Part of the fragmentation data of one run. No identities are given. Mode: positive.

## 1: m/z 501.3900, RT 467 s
strong (>30%): 501.3906
medium (5-30%): 499.3880
weak (<5%): 133.0909 149.0643

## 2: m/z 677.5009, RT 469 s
strong (>30%): 365.1459 677.5009
medium (5-30%): 337.1140 366.1492
weak (<5%): 133.0887 184.0784 338.1177 339.1161 367.1473 675.4880

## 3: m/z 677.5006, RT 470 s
strong (>30%): 337.1135 365.1463 677.5004
medium (5-30%): 338.1172 366.1500
weak (<5%): 163.0815 184.0788 367.1507 631.4010 675.4764

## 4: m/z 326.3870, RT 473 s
strong (>30%): 326.3866
medium (5-30%): 186.2271
weak (<5%): 105.0371 184.2107 187.2311 215.0290

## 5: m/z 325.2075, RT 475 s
strong (>30%): 186.2274 325.2063
medium (5-30%): 179.0067 184.2123 187.2283 197.0154 215.0288

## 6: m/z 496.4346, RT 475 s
strong (>30%): 89.0633 133.0888 177.1198 283.1855
medium (5-30%): 135.1203 479.4117 494.3650 494.5925

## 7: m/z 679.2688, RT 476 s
strong (>30%): 337.1133 365.1454 677.4991
medium (5-30%): 338.1169 366.1477
weak (<5%): 133.0895 184.0788 333.2882 339.1199 367.1522

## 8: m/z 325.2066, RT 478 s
strong (>30%): 184.2103 186.2264 215.0266 325.2104

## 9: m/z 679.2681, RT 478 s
strong (>30%): 337.1129 365.1444
medium (5-30%): 338.1166 366.1482 677.4998
weak (<5%): 133.0882 184.0775 339.1222 367.1510

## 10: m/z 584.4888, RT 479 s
strong (>30%): 89.0622 133.0888 177.1161 371.2372
medium (5-30%): 134.0900 197.2299 267.1657 270.3230 337.1124 372.2483 581.4182 584.4874

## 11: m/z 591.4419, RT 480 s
strong (>30%): 411.3729 589.4432
medium (5-30%): 412.3770
weak (<5%): 81.0722 157.1032 337.1145 393.3567 394.3653 411.2769 413.3806 429.3818 430.3885 589.3548 591.4503

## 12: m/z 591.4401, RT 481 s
strong (>30%): 411.3736 412.3755 589.4435
weak (<5%): 89.0618 133.0869 149.1375 157.1062 177.1172 337.1121 411.2759 413.3770 429.3805 588.4083

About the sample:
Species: Homo sapiens
Mass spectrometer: maXis
Preparation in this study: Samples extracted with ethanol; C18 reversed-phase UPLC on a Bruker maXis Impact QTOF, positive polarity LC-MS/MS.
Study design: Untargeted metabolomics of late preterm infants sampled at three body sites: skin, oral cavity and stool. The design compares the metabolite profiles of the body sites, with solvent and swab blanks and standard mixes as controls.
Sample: method: C18 RP-UPLC maXis Impact positive mode; clinical group: healthy late preterm infant; material: oral cavity swab
Accession: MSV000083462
